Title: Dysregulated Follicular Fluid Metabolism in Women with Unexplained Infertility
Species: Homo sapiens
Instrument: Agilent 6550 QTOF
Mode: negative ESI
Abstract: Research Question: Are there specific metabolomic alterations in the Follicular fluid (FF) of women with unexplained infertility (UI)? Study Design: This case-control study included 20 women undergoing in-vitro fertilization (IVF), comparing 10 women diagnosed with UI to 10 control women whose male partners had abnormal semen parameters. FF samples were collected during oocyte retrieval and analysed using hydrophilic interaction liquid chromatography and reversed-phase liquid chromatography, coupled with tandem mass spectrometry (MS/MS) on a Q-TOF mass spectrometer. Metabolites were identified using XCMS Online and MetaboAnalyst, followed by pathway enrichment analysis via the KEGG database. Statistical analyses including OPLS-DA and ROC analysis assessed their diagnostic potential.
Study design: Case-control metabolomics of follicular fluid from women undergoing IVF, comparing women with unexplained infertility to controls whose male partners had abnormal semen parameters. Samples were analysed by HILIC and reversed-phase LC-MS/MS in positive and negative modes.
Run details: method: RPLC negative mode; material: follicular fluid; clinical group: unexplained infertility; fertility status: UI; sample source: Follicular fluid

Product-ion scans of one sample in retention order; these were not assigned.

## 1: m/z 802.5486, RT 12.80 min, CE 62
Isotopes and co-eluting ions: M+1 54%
dominant: 168.0393, 255.2276, 279.2278, 280.2321, 281.2427. intermediate: 224.0644, 256.2305. minor: 102.9536, 208.9930, 260.9935, 269.2462, 281.1991, 282.2406, 303.2255, 305.2418, 358.9877, 412.9770, 414.9680.

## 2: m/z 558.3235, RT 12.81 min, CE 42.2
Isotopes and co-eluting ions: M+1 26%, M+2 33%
dominant: 283.2578. intermediate: 224.0625, 281.2397, 284.2620. minor: 128.9949, 152.9925, 168.0389, 204.9845, 242.0756, 246.9921, 282.2300, 312.9980, 346.9836, 352.9751, 376.9908, 393.8757, 402.9739, 414.9750.

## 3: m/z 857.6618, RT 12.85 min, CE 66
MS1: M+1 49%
dominant: 168.0389. minor: 122.9815, 169.0405, 283.2527.

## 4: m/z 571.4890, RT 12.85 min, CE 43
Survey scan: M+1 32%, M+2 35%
dominant: 156.1988, 179.9933, 220.9732, 224.0641, 254.9642, 257.0195, 282.9897, 307.0147, 324.9718, 338.9757, 344.9949, 346.9840, 372.9893, 383.9897, 385.9726, 473.3920, 492.9796, 513.4529.

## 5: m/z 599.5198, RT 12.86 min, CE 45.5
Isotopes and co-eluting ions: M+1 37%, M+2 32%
dominant: 105.0158, 120.9866, 176.9925, 193.0257, 206.2086, 216.9804, 246.0272, 256.9859, 292.9864, 347.9577, 353.0152, 364.9762, 375.0041, 376.9710, 384.9984, 416.9913, 433.9740, 476.9695.

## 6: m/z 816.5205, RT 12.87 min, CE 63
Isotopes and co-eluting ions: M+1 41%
dominant: 168.0396, 255.2271, 279.2281, 305.2431. intermediate: 224.0644, 256.2299, 281.2426, 283.2592, 303.2255. minor: 116.9253, 147.0006, 269.2386, 277.2148, 280.2304, 285.2144, 304.2287, 306.2487, 453.9863.

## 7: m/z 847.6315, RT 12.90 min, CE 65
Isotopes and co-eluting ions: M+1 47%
dominant: 168.0392. minor: 169.0419.

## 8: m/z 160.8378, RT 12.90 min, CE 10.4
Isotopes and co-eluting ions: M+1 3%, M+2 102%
dominant: 105.0193, 144.9905, 160.8393. intermediate: 143.8584. minor: 105.0440, 119.0352, 140.9953.

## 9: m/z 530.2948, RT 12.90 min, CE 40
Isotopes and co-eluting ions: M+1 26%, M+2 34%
dominant: 255.2273. intermediate: 224.0635, 256.2304. minor: 152.9928, 168.0391, 242.0749, 349.9735, 364.9720.

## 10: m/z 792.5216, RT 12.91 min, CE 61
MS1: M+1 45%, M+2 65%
dominant: 255.2273, 279.2270, 281.2418. intermediate: 168.0385, 224.0645, 256.2318, 280.2289, 282.2457. minor: 152.9790, 152.9908, 406.9805, 440.1944.

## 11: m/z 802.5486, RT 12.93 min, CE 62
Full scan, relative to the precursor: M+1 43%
dominant: 168.0392, 255.2275, 279.2265, 281.2424. intermediate: 224.0637, 256.2312, 280.2305, 282.2471. minor: 114.9267, 289.0073, 303.2293, 304.2361, 395.9901, 454.9681, 476.9877, 488.9933, 508.9333, 529.9692.

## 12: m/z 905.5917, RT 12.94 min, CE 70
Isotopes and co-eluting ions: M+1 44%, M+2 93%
dominant: 168.0394. intermediate: 146.8624, 152.9916, 163.0736, 176.9927, 214.9851, 266.9610, 266.9807, 281.2377, 310.2793, 366.3421, 464.9625, 467.9529, 475.9663, 512.9744, 514.9852, 620.9303, 623.9413.

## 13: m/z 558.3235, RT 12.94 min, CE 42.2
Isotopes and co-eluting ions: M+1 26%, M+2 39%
dominant: 283.2587. intermediate: 224.0650, 281.2433, 284.2621. minor: 152.9930, 168.0382, 170.9818, 242.0731, 246.9913, 281.2185, 282.2424, 283.2093, 284.9786, 326.9222, 346.9977, 354.9748, 382.9871, 399.0016.

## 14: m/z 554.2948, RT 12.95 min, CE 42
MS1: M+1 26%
dominant: 279.2275, 281.2423, 283.2577. intermediate: 116.9932, 152.9902, 168.0361, 224.0635, 280.2299, 282.2474, 414.9777. minor: 242.0764, 244.9829, 269.2459, 340.9784, 352.9807, 388.9788, 416.9786, 426.9755.

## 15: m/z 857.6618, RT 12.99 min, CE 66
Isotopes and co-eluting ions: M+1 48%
dominant: 168.0388. minor: 122.9836, 169.0366.

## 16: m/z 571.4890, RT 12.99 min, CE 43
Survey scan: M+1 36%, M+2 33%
dominant: 249.0022, 272.9886, 295.2156, 301.9818, 302.9910, 303.0399, 305.0105, 316.9821, 332.9898, 333.0265, 336.9849, 337.9754, 352.9826, 377.9887, 410.9572, 426.9854, 434.9797, 454.9862.

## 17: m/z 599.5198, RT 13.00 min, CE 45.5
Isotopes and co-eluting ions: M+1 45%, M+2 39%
dominant: 102.9476, 108.9882, 120.9883, 131.0880, 132.0383, 158.9876, 168.9618, 264.9831, 316.9459, 330.9717, 364.9763, 384.9866, 392.9471, 396.9866, 397.9705, 407.9642, 414.9684, 507.0099.

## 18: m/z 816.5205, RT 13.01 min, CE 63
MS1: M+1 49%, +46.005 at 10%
dominant: 168.0390, 255.2285, 279.2282, 303.2255, 305.2413. intermediate: 224.0644, 256.2290, 280.2293, 281.2429, 283.2580, 304.2322, 307.2531. minor: 152.9922, 259.2386, 269.2417, 306.2457, 450.9773, 512.9716.

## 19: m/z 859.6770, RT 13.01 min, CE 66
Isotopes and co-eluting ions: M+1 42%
dominant: 168.0390. minor: 102.9539, 104.9403, 169.0273, 169.0424, 204.9820, 210.9857, 241.0072, 258.9771, 279.2295, 280.2253, 281.2407, 283.2527, 329.0554, 799.6619.

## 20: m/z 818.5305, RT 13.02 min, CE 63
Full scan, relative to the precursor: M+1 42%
dominant: 168.0390, 279.2271, 283.2585. intermediate: 255.2263, 280.2307, 281.2434, 305.2420. minor: 106.0780, 152.9925, 169.0423, 224.0621, 256.2292, 280.1918, 282.2435, 284.2644, 303.2275, 306.2430, 307.2583.

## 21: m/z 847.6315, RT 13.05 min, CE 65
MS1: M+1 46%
dominant: 168.0393. minor: 169.0434.

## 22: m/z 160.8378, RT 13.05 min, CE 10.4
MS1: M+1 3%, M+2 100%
dominant: 160.8379. intermediate: 119.0036, 127.8820, 143.8585, 145.8920.

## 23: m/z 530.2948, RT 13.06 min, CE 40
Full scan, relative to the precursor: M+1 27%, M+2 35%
dominant: 255.2278. intermediate: 224.0649, 256.2321. minor: 152.9900, 168.0411, 225.0699.

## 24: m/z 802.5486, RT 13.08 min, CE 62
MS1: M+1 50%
dominant: 255.2279, 279.2268, 281.2408. intermediate: 168.0391, 280.2292. minor: 145.0106, 164.8331, 224.0652, 252.9777, 256.2300, 266.9792, 281.1879, 282.2468, 305.2422, 432.9816, 442.9712, 480.9800, 492.3372.

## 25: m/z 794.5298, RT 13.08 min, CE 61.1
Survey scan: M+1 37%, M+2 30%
dominant: 168.0384, 255.2275, 279.2271, 281.2428. intermediate: 256.2311, 280.2292, 282.2460, 283.2561. minor: 169.0413, 186.9882, 214.9921, 224.0612, 257.2305, 282.2099, 303.2285, 336.9876, 482.9657, 744.5996.

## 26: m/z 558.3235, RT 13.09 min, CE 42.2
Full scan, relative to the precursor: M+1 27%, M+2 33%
dominant: 283.2580. intermediate: 284.2604. minor: 152.9940, 168.0380, 224.0628, 225.0687, 242.0791, 280.2299, 281.2270, 281.2433, 282.2270, 282.2445, 342.9735, 394.9846, 402.9759, 500.9776.

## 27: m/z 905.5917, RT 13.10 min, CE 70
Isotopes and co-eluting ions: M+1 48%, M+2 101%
dominant: 168.0393. intermediate: 153.0130, 243.0163, 254.9806, 278.9849, 284.9944, 293.0278, 302.9703, 316.9885, 456.9863, 462.9749, 480.9849, 510.9702, 512.9702, 598.9564, 602.9521, 700.8895. minor: 404.0004.

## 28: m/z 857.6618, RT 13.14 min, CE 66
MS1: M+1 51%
dominant: 168.0392. minor: 169.0425, 279.2282.

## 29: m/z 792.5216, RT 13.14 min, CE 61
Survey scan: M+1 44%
dominant: 255.2268, 279.2282, 281.2421. intermediate: 168.0392, 256.2312, 280.2306. minor: 224.0646, 279.1783, 280.1431, 282.2448.

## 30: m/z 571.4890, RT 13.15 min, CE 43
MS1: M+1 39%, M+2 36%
dominant: 146.8638, 256.9525, 266.9865, 273.0085, 278.0000, 278.9850, 286.9845, 320.9885, 346.9846, 350.9791, 352.9697, 364.9781, 376.9756, 396.9845, 418.9705, 428.9723, 442.9688, 483.9677.

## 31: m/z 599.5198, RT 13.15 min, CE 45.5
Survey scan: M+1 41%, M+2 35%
dominant: 104.9484, 112.9684, 121.0882, 168.0429, 200.9913, 206.9724, 278.9432, 283.2226, 292.9749, 300.9839, 302.9991, 323.9764, 340.9783, 356.9781, 369.9957, 376.9349, 376.9698, 416.9885.

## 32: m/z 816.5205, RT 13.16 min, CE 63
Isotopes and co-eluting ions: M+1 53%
dominant: 168.0386, 255.2278, 279.2274, 305.2426. intermediate: 224.0649, 256.2310, 280.2328, 281.2410, 283.2581, 303.2258, 304.2309, 306.2463. minor: 225.1595, 259.2375, 277.2132, 303.1913, 307.2560, 420.9628.

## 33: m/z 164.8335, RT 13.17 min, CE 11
dominant: 116.9898, 122.9624, 126.9979, 164.8319. intermediate: 104.9897, 114.9906, 117.9962, 122.9379, 138.9967. minor: 120.9316, 122.9109, 127.8545.

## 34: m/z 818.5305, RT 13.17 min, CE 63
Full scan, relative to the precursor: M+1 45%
dominant: 168.0392, 279.2273, 283.2573. intermediate: 255.2293, 256.2286, 280.2316, 281.2428, 284.2612, 305.2420, 306.2451, 307.2575. minor: 169.0393, 224.0649, 282.2426, 303.2295, 304.2282, 308.2607, 771.6141.

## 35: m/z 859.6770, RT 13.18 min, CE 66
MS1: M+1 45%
dominant: 168.0386. intermediate: 283.2570. minor: 102.9500, 152.9913, 153.9994, 169.0409, 170.0450, 182.8820, 182.9800, 186.0027, 192.9867, 204.9861, 241.0079, 255.2249, 272.9917, 279.1824, 279.2278, 284.2635.

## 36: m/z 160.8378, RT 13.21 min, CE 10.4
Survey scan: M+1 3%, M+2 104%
dominant: 160.8383. intermediate: 107.0088, 127.8663, 133.1445, 142.9886. minor: 118.0214.

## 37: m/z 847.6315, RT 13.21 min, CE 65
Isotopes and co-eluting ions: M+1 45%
dominant: 168.0392. minor: 169.0428, 283.2570.

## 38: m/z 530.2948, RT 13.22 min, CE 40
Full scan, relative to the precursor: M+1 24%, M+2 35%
dominant: 255.2280. intermediate: 256.2316. minor: 152.9892, 168.0391, 224.0638.

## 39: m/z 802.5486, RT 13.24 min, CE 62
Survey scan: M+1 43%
dominant: 255.2285, 279.2261, 281.2440. intermediate: 168.0376, 224.0620, 256.2296, 280.2305, 282.2471, 305.2408. minor: 128.9911, 150.8664, 152.9909, 164.8342, 169.0425, 303.2324, 339.9485, 364.9949, 494.9766.

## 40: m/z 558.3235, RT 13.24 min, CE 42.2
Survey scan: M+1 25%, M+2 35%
dominant: 283.2588. intermediate: 224.0628, 281.2406, 284.2608. minor: 168.0377, 218.9844, 242.0722, 258.9994, 270.9861, 311.9806, 319.9466, 349.9885, 362.9565, 378.9780, 380.9667, 392.9669, 440.9684, 454.9692.

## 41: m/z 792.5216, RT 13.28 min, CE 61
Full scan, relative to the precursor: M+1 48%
dominant: 255.2275, 279.2275, 281.2435. intermediate: 168.0384, 280.2307. minor: 152.9920, 158.9838, 224.0642, 236.1810, 256.2293, 282.2444, 283.2568.

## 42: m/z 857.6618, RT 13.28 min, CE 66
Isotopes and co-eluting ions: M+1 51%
dominant: 168.0389. minor: 169.0430, 170.0399, 241.0088, 255.2277.

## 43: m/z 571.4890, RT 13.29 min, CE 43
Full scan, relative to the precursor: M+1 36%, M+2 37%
dominant: 119.0845, 124.9892, 161.0364, 164.9833, 224.9773, 289.9827, 297.2744, 335.2488, 341.9836, 342.9673, 349.9483, 364.9569, 376.9801, 378.9851, 388.9759, 395.9753, 414.9765, 432.9648.

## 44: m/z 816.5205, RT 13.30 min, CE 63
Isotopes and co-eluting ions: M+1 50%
dominant: 168.0396, 255.2272, 279.2271, 305.2416. intermediate: 256.2282, 259.2401, 281.2432, 283.2591, 303.2267. minor: 224.0672, 231.2060, 279.1869, 280.2301, 285.2140, 303.1959, 304.2295, 306.2430, 307.2575.

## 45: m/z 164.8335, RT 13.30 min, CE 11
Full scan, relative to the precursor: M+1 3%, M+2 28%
dominant: 116.9918, 164.8314. intermediate: 104.9949, 120.9323, 121.0197, 122.0207, 122.9294, 129.8535. minor: 124.0135, 127.8623, 147.8887.

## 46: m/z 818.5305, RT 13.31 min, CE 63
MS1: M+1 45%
dominant: 168.0388, 279.2274, 283.2589. intermediate: 224.0639, 255.2269, 280.2317, 281.2439, 305.2411. minor: 152.9928, 242.0733, 256.2162, 257.2322, 282.2400, 284.2616, 303.2227, 306.2433, 307.2536.

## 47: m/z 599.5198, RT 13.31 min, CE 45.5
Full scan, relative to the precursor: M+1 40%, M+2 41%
dominant: 113.9092, 146.9834, 152.9927, 160.8382, 173.0033, 191.9963, 221.1133, 264.9904, 311.9620, 314.9644, 329.0177, 333.0067, 390.9740, 416.9887, 431.9703, 440.9685, 453.9969, 503.0430.

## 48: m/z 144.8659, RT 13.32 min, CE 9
dominant: 102.0290, 104.9941, 119.0432, 144.8662. intermediate: 100.9310, 101.9446, 106.0376, 109.0365, 113.9173, 126.9976.

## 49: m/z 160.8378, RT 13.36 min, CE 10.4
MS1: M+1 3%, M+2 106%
dominant: 160.8382. intermediate: 118.0231, 123.0036, 142.9911. minor: 143.8590.

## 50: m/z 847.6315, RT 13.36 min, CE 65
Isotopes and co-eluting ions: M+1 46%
dominant: 168.0392. minor: 169.0419.

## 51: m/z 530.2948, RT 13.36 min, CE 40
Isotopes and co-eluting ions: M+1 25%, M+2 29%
dominant: 255.2274. intermediate: 224.0660, 256.2325. minor: 152.9917, 168.0359, 225.0668, 257.2344.

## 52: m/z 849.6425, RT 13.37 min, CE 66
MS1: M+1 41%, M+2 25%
dominant: 168.0393. minor: 169.0430, 170.0435.

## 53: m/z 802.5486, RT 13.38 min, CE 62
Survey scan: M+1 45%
dominant: 255.2275, 279.2272, 281.2428. intermediate: 168.0371, 280.2310. minor: 102.9527, 112.9942, 140.0076, 242.9382, 256.2242, 282.2458, 303.2274, 307.2525, 322.0193, 363.9792, 426.9761, 436.9776, 525.9614.

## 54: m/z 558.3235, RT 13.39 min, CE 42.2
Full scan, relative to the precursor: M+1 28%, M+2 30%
dominant: 283.2585. intermediate: 224.0642, 281.2415, 284.2614. minor: 112.9827, 152.9912, 168.0359, 192.9901, 228.9825, 242.9819, 282.2496, 284.2219, 285.2667, 314.9818, 320.9949, 342.9928, 368.9599, 414.9757.

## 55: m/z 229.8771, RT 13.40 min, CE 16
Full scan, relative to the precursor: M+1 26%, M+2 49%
dominant: 166.9891, 185.8709, 187.8667, 190.9865, 211.8680. intermediate: 143.8577, 149.8936, 154.9964, 161.0146, 168.8668, 176.8958, 178.8933, 182.9828, 186.8726, 190.9668, 210.9872, 212.8683, 213.8644.

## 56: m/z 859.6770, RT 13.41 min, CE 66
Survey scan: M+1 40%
dominant: 168.0392. intermediate: 169.0413, 279.2275, 283.2601. minor: 102.9548, 106.9856, 152.9919, 196.0028, 218.9966, 224.9611, 241.0066, 281.2398, 290.9857, 390.9871, 450.9805, 527.9889, 800.6642.

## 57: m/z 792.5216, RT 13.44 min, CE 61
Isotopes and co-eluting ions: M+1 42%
dominant: 255.2267, 279.2279, 281.2430. intermediate: 168.0393, 280.2301. minor: 152.9911, 224.0628, 256.2282, 282.2455.

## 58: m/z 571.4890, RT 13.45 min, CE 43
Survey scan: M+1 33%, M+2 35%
dominant: 112.9828, 174.9925, 254.9718, 277.9842, 290.9812, 294.9870, 300.9842, 309.0323, 318.9730, 338.9816, 354.9801, 359.9706, 376.9122, 383.9770, 421.9765, 428.9724, 437.9466, 466.9838.

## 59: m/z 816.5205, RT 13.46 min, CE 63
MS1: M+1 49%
dominant: 168.0386, 255.2281, 279.2278, 305.2416. intermediate: 224.0638, 256.2295, 281.2405, 283.2582, 303.2271, 306.2472. minor: 169.0438, 205.1902, 259.2395, 277.2089, 279.1794, 280.2310, 304.2303, 307.2569.

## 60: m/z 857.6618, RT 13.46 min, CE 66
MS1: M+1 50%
dominant: 168.0391. minor: 102.9537, 169.0417, 241.0058, 279.2247, 283.2602, 306.2437, 307.2574, 308.2612, 309.2755.

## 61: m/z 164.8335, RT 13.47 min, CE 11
dominant: 126.9908, 164.8316. intermediate: 102.9631, 114.9976, 116.9851, 117.9928, 118.9973, 121.0048, 131.8419. minor: 108.0192, 129.8650.

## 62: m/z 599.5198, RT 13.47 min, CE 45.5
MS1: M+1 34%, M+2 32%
dominant: 104.9785, 164.0058, 168.0387, 176.9991, 266.9823, 295.0094, 302.9995, 326.9536, 346.9927, 348.0491, 348.9746, 360.9817, 376.9781, 376.9942, 390.9736, 396.9789, 426.9734, 432.9837.

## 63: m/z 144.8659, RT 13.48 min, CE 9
dominant: 102.0325, 126.9973, 135.1518, 144.8621. intermediate: 118.0299.

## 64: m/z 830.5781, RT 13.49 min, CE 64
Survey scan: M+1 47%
dominant: 168.0389, 279.2271, 283.2552. intermediate: 255.2251, 280.2296, 281.2428. minor: 130.8844, 224.0623, 225.8711, 241.0073, 269.2355, 284.2614, 303.2259, 305.2310, 307.2584, 395.9752, 406.9699, 612.9581.

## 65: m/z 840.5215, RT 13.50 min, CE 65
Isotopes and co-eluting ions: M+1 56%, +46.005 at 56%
dominant: 168.0385, 255.2262, 279.2270, 281.2417, 283.2568, 303.2270. intermediate: 224.0641, 256.2287, 257.2146, 280.2305, 302.9811, 305.2434, 329.2439, 338.9872. minor: 160.8360, 169.0338, 240.9835, 498.9724.

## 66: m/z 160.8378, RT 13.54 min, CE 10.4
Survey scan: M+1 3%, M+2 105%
dominant: 160.8379. intermediate: 112.9988, 118.0231, 127.8702.

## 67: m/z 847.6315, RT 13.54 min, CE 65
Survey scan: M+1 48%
dominant: 168.0392. minor: 169.0399, 305.2407, 797.6489.

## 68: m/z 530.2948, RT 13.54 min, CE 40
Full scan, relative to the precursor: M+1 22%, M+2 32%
dominant: 255.2280. intermediate: 256.2302. minor: 152.9942, 168.0393, 224.0647, 250.9829, 328.9949.

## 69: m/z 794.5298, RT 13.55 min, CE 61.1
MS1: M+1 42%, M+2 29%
dominant: 168.0388, 255.2272, 279.2278, 281.2432. intermediate: 256.2308, 280.2320, 282.2465. minor: 146.9453, 152.9946, 168.0086, 224.0638, 257.2322, 279.1852, 281.1891, 283.2560, 303.2299, 331.2577, 490.9711.

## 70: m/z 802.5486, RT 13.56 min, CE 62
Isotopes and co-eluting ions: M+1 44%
dominant: 255.2274, 279.2268, 281.2433. intermediate: 168.0392, 256.2295, 280.2288, 282.2479. minor: 224.0652, 291.9610, 303.2237, 304.2344, 305.2331, 391.9433, 418.9948, 429.9749, 446.3010, 466.3262, 469.1310.

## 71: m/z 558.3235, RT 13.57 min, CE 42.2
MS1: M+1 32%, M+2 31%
dominant: 283.2577. intermediate: 224.0628, 281.2434, 284.2592. minor: 152.9873, 168.0380, 186.9955, 225.0711, 230.1991, 237.9818, 242.0759, 270.9928, 285.2718, 336.9767, 364.9901, 388.0060, 402.9760, 450.9764.

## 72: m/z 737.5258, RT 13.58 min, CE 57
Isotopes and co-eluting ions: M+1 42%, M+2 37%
dominant: 168.0387. minor: 169.0422, 204.9855, 255.2288, 687.5126.

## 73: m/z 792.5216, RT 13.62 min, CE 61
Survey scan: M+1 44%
dominant: 255.2272, 279.2269, 281.2431. intermediate: 168.0386, 280.2312. minor: 169.0357, 224.0631, 256.2279, 279.1764, 282.2463, 283.2419.

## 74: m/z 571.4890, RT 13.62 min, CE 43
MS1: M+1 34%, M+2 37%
dominant: 113.0536, 192.9828, 193.0260, 203.0066, 279.1009, 290.9901, 297.2739, 314.9775, 322.9827, 343.0123, 346.9892, 364.9762, 371.0414, 376.9793, 395.9921, 428.9724, 440.9614, 492.9642.
